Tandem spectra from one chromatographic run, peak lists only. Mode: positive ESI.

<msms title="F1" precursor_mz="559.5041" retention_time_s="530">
<mz>190.898 205.094 224.942 226.956 284.824 305.260 315.730 343.782 352.792 376.895 513.739 557.171 557.412</mz>
<intensity>19 33 17 36 34 24 100 43 24 28 33 54 46</intensity>
</msms>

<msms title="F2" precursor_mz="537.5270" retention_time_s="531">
<mz>190.900 254.246 281.292 282.278 283.284 299.306 300.309 537.534</mz>
<intensity>5 5 22 100 16 19 6 68</intensity>
</msms>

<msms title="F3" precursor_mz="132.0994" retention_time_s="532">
<mz>86.050 86.097 100.015 111.019 112.018 115.964 116.978 132.100</mz>
<intensity>36 100 27 89 40 44 44 86</intensity>
</msms>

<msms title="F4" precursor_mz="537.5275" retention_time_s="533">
<mz>281.296 282.278 283.280 284.287 299.310 537.535</mz>
<intensity>17 100 20 5 9 46</intensity>
</msms>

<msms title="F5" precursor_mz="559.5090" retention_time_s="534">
<mz>162.910 180.914 240.920 249.155 272.993 291.223 312.095 338.684 342.771 344.767 352.806 380.816 422.962 505.337 514.489 554.469 557.404 559.516</mz>
<intensity>1 1 1 1 1 1 1 1 1 2 1 1 1 1 1 1 1 100</intensity>
</msms>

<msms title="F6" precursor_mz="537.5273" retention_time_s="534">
<mz>281.292 282.278 283.281 299.303 537.535</mz>
<intensity>28 100 21 21 71</intensity>
</msms>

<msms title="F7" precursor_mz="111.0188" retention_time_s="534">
<mz>83.061</mz>
<intensity>100</intensity>
</msms>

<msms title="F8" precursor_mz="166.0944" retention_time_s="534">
<mz>83.058 124.087 125.079 126.070 139.082 148.082 166.096</mz>
<intensity>12 51 8 28 17 14 100</intensity>
</msms>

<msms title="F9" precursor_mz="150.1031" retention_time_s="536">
<mz>96.065 116.970 150.101</mz>
<intensity>24 51 100</intensity>
</msms>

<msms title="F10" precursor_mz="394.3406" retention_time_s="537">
<mz>101.061 101.077 125.037 158.965 190.896 195.100 200.161 322.253 323.251 337.090 347.882 370.834 371.876 394.344</mz>
<intensity>4 6 10 3 4 4 5 10 7 2 6 3 1 100</intensity>
</msms>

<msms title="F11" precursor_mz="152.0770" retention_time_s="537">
<mz>137.090</mz>
<intensity>100</intensity>
</msms>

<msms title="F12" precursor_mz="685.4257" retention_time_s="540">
<mz>87.054 115.074 133.098 150.102 158.126 189.909 190.895 239.141 271.263 283.177 300.785 309.278 314.902 347.095 347.279 358.816 376.165 467.672 497.275 514.925 603.472 609.386 615.471 665.463 667.022 682.572 682.931 683.095</mz>
<intensity>69 64 72 61 80 80 50 58 56 84 70 47 100 61 70 52 89 50 70 72 50 57 84 77 60 72 77 57</intensity>
</msms>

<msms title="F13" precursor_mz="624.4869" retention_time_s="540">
<mz>89.061 99.084 121.102 171.126 199.253 236.952 237.071 239.145 243.232 255.241 310.286 311.298 353.325 396.806 446.703 457.271 481.194 505.439 509.888 540.016 543.367 559.512 621.471 621.934 621.960 622.029 622.529 624.493</mz>
<intensity>36 100 99 94 66 33 30 76 61 60 63 61 49 46 50 69 71 45 34 51 61 39 34 46 42 36 49 44</intensity>
</msms>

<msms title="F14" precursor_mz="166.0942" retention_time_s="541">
<mz>108.038 121.053 125.081 136.088 147.058 150.052</mz>
<intensity>70 67 100 22 57 55</intensity>
</msms>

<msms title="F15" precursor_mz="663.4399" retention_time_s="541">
<mz>158.092 217.081 265.253 283.816 308.111 309.292 310.284 323.879 327.076 328.075 329.078 367.791 383.130 385.146 408.743 439.215 466.807 495.266 499.363 551.333 552.323 587.407 607.383 615.347 620.645 621.400 660.448 661.471</mz>
<intensity>24 13 16 13 20 15 25 14 51 16 14 12 43 18 12 33 12 100 13 56 16 13 47 14 25 15 14 16</intensity>
</msms>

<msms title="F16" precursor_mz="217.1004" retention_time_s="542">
<mz>80.949 148.115 158.964 190.097 193.968 217.102</mz>
<intensity>7 5 8 8 6 100</intensity>
</msms>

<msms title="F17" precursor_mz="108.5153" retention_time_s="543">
<mz>108.084</mz>
<intensity>100</intensity>
</msms>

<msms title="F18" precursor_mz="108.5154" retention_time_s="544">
<mz>99.513 108.517</mz>
<intensity>100 94</intensity>
</msms>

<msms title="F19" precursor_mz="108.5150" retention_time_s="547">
<mz>108.063</mz>
<intensity>100</intensity>
</msms>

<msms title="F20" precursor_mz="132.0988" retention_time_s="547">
<mz>100.013 111.020 115.981 116.970 118.916 118.968 120.025</mz>
<intensity>100 58 9 38 17 26 66</intensity>
</msms>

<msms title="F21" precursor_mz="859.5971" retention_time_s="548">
<mz>77.060 199.161 215.139 284.809 291.207 293.213 319.225 330.776 332.216 356.821 447.300 464.414 487.337 505.315 518.707 560.525 573.444 659.428 661.337 680.466 680.531 685.437 703.441 710.923 744.835 811.571 856.662 857.597</mz>
<intensity>13 10 10 11 9 13 15 9 8 10 14 15 12 11 14 11 12 11 11 8 14 17 9 8 13 9 14 100</intensity>
</msms>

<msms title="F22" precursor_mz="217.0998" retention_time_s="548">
<mz>158.036 217.101</mz>
<intensity>6 100</intensity>
</msms>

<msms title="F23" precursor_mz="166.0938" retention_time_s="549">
<mz>82.947 108.064 124.088 125.070 126.090 166.096</mz>
<intensity>16 17 61 12 19 100</intensity>
</msms>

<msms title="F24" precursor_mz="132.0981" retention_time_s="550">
<mz>86.096 87.099 115.965 132.101</mz>
<intensity>15 14 14 100</intensity>
</msms>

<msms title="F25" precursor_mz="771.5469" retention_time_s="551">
<mz>90.972 158.018 189.088 227.221 233.172 248.857 257.985 283.268 293.207 299.067 309.281 329.191 349.179 361.217 464.951 540.851 558.660 573.382 576.530 601.556 613.425 617.414 640.942 687.578 711.951 768.556 768.742 771.558</mz>
<intensity>4 5 4 4 3 4 4 4 5 4 5 4 5 5 4 3 4 4 4 4 6 4 5 4 4 3 6 100</intensity>
</msms>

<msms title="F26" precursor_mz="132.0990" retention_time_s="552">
<mz>86.095 110.019 114.957 115.975 118.025 132.101</mz>
<intensity>53 32 27 25 34 100</intensity>
</msms>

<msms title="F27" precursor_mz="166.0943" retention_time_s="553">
<mz>96.923 118.161 124.089 125.084 139.080 166.094</mz>
<intensity>31 5 71 15 8 100</intensity>
</msms>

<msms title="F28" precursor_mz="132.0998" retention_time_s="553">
<mz>86.097 115.961 117.959 118.966 132.102</mz>
<intensity>25 5 13 11 100</intensity>
</msms>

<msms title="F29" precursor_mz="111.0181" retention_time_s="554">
<mz>110.069 111.057 111.068 111.098</mz>
<intensity>100 35 47 24</intensity>
</msms>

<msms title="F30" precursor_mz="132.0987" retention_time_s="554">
<mz>86.096 98.964 110.014 115.962 124.963 126.861 129.028 132.103</mz>
<intensity>34 19 22 23 17 4 9 100</intensity>
</msms>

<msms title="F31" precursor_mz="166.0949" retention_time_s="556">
<mz>96.042 124.088 125.081 135.969 148.085 151.080 166.094</mz>
<intensity>12 40 11 12 7 15 100</intensity>
</msms>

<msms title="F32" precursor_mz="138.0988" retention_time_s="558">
<mz>111.066 127.034 138.101</mz>
<intensity>24 27 100</intensity>
</msms>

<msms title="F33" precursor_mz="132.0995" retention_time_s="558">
<mz>86.098 118.970 128.985 132.101</mz>
<intensity>22 18 31 100</intensity>
</msms>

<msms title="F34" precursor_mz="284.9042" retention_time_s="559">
<mz>148.960 215.888 215.956 216.934 218.132 221.882 279.906 283.271</mz>
<intensity>79 39 66 55 37 100 96 42</intensity>
</msms>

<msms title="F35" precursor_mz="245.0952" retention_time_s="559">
<mz>107.963 182.122 228.113</mz>
<intensity>100 44 42</intensity>
</msms>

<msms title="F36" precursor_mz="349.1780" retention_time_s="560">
<mz>133.081 176.061 190.901 211.090 234.019 273.144 306.084 349.178</mz>
<intensity>10 10 11 6 11 9 8 100</intensity>
</msms>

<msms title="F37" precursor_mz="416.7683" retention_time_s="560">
<mz>80.947 98.106 151.068 165.088 191.104 197.132 205.118 271.022 331.170 369.253 370.829 371.232 374.894 394.967</mz>
<intensity>100 46 54 39 33 33 32 27 23 19 23 24 36 26</intensity>
</msms>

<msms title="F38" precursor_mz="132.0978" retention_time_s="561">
<mz>86.097 116.973 117.961</mz>
<intensity>97 86 100</intensity>
</msms>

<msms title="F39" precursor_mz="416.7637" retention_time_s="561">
<mz>151.071 152.079 162.998 165.089 175.108 177.095 189.048 191.105 205.123 281.106 343.419 361.000 399.223</mz>
<intensity>69 43 46 34 19 100 39 37 47 48 10 21 63</intensity>
</msms>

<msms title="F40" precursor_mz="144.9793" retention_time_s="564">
<mz>121.966 144.982</mz>
<intensity>100 84</intensity>
</msms>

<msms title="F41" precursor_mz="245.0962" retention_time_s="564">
<mz>80.949 124.100 198.026</mz>
<intensity>90 89 100</intensity>
</msms>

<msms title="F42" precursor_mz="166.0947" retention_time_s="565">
<mz>124.087 143.178 166.097</mz>
<intensity>10 11 100</intensity>
</msms>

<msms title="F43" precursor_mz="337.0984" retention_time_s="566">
<mz>175.029 190.898 215.072 335.201 335.218 335.257</mz>
<intensity>49 100 83 58 75 65</intensity>
</msms>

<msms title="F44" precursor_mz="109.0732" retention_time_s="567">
<mz>90.033 109.075</mz>
<intensity>6 100</intensity>
</msms>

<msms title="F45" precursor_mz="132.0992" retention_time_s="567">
<mz>86.097 100.026 115.967 126.967 132.101</mz>
<intensity>31 32 28 27 100</intensity>
</msms>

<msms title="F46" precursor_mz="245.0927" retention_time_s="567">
<mz>108.951 176.939 180.957 202.989 227.190 230.147</mz>
<intensity>59 50 83 63 100 68</intensity>
</msms>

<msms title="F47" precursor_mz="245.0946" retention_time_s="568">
<mz>107.966 175.952 181.158 245.097</mz>
<intensity>13 14 12 100</intensity>
</msms>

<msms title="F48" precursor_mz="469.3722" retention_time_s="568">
<mz>85.098 104.959 107.964 178.020 300.864 327.769 355.180 389.006 446.981 450.802 456.317 467.370 469.376</mz>
<intensity>8 11 16 11 11 8 13 6 8 5 15 12 100</intensity>
</msms>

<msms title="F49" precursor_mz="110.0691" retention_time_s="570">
<mz>92.944 110.070</mz>
<intensity>44 100</intensity>
</msms>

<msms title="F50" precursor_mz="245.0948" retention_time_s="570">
<mz>107.966 215.096 227.025 230.842</mz>
<intensity>100 56 85 30</intensity>
</msms>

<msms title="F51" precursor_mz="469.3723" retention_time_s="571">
<mz>158.091 167.079 254.823 284.814 286.807 287.174 298.932 305.188 312.947 343.922 353.823 383.011 408.934 425.732 430.102 450.293 469.378</mz>
<intensity>27 5 21 34 26 19 33 14 27 17 7 8 20 14 21 15 100</intensity>
</msms>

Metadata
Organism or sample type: Homo sapiens
Instrument: maXis
Sample: material: facial skin swab; extract: ethanol-water 1:1; method: C18 reverse phase, ESI positive, maXis; clinical group: healthy
Title: Shiseido skin samples
